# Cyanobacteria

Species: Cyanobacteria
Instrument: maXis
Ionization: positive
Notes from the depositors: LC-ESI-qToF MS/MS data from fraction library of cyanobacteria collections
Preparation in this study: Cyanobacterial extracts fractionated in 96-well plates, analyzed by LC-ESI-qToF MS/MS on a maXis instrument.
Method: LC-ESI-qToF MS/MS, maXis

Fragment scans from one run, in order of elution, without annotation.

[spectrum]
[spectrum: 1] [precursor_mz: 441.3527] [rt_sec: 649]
MZ | intensity
---: | ---:
221.127 | 15
315.156 | 19
316.159 | 17
371.168 | 15
372.146 | 17
389.714 | 14
402.485 | 13
438.504 | 100
439.285 | 19
439.505 | 94

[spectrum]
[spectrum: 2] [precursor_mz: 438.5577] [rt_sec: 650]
MZ | intensity
---: | ---:
104.140 | 68
153.123 | 65
184.878 | 66
253.879 | 68
263.234 | 78
315.155 | 69
371.158 | 100
371.235 | 62
373.158 | 66
436.318 | 62

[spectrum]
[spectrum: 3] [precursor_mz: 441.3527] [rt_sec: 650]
MZ | intensity
---: | ---:
158.959 | 19
226.949 | 14
306.890 | 21
315.149 | 19
371.164 | 12
406.241 | 10
438.289 | 13
438.498 | 100
439.339 | 10
439.501 | 63

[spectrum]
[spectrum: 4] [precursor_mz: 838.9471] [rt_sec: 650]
MZ | intensity
---: | ---:
158.959 | 25
226.948 | 100
227.955 | 13
362.922 | 37
430.915 | 19
498.895 | 26
566.893 | 57
567.898 | 16
634.869 | 19
702.859 | 16

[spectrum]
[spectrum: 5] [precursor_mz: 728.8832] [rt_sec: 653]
MZ | intensity
---: | ---:
158.962 | 12
252.871 | 15
430.905 | 11
482.776 | 12
592.813 | 18
662.604 | 30
663.605 | 21
685.432 | 100
686.438 | 89
688.447 | 14

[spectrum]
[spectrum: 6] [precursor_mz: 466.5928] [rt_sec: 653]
MZ | intensity
---: | ---:
221.094 | 61
226.949 | 100
242.277 | 73
260.136 | 63
332.819 | 57
362.744 | 57
362.922 | 71
421.230 | 59
423.226 | 57
423.320 | 59

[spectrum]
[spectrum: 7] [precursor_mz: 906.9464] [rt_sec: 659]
MZ | intensity
---: | ---:
226.950 | 100
294.942 | 10
362.929 | 24
430.913 | 14
441.309 | 28
498.904 | 16
566.890 | 11
634.876 | 30
702.856 | 22
770.853 | 26

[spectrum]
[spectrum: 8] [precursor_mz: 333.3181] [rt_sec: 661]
MZ | intensity
---: | ---:
207.102 | 81
230.881 | 87
263.125 | 92
267.029 | 83
275.919 | 81
276.184 | 98
298.147 | 79
300.930 | 100
329.132 | 75
331.136 | 77

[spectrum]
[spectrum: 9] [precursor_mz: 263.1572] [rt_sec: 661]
MZ | intensity
---: | ---:
161.086 | 25
224.117 | 19
239.836 | 26
261.128 | 100

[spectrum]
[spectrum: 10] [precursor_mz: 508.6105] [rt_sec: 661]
MZ | intensity
---: | ---:
91.925 | 36
184.892 | 31
256.263 | 76
284.298 | 55
371.161 | 40
441.299 | 100
457.297 | 33
499.302 | 31
506.530 | 36
506.565 | 46

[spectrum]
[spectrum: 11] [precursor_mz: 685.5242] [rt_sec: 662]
MZ | intensity
---: | ---:
226.949 | 100
265.950 | 23
320.866 | 29
363.937 | 32
430.916 | 25
566.889 | 32
609.445 | 26
682.639 | 32
682.732 | 33
683.488 | 32

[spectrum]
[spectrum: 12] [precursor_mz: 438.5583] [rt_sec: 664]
MZ | intensity
---: | ---:
185.881 | 59
186.219 | 61
214.251 | 100
221.154 | 62
228.272 | 62
305.850 | 62
371.158 | 87
380.380 | 62
392.481 | 65
405.806 | 72
